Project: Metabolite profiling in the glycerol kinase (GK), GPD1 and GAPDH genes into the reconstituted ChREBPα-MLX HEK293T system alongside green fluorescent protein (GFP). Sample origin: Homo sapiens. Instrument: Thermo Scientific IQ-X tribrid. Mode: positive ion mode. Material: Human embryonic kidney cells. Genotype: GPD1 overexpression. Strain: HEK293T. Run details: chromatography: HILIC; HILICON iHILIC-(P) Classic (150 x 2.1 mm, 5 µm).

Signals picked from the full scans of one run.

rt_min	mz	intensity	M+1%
1.49	331.206	5.6e5	-
1.49	239.165	5.5e5	-
1.49	253.180	4.3e5	-
1.49	269.212	4.1e5	-
1.49	257.175	4.1e5	-
1.49	233.118	3.7e5	-
1.49	251.201	3.2e5	-
1.49	90.091	3.1e5	-
1.49	309.206	2.2e5	-
1.49	237.185	2.2e5	-
1.49	250.988	1.3e5	-
1.49	250.082	1.2e5	-
1.49	306.155	1.2e5	-
1.49	239.139	1.2e5	-
1.49	339.121	1.1e5	-
1.49	147.077	9.4e4	-
1.49	229.103	8.4e4	-
1.49	353.137	6.1e4	-
1.49	130.050	6.1e4	-
1.52	225.149	3.4e5	-
1.52	283.191	3.0e5	-
1.52	260.186	3.0e5	-
1.52	197.154	2.7e5	-
1.52	179.143	2.3e5	-
1.52	252.123	2.1e5	-
1.52	301.201	1.7e5	-
1.52	295.116	1.6e5	-
1.52	309.133	1.6e5	-
1.52	287.222	1.5e5	-
1.52	339.158	1.4e5	-
1.52	234.077	1.1e5	-
1.52	267.100	1.1e5	-
1.52	353.159	1.1e5	-
1.52	100.112	9.3e4	-
1.52	325.105	8.3e4	-
1.52	337.105	7.7e4	-
1.52	321.132	6.9e4	-
1.52	200.184	6.1e4	-
1.52	102.055	5.7e4	-
1.52	325.142	5.5e4	-
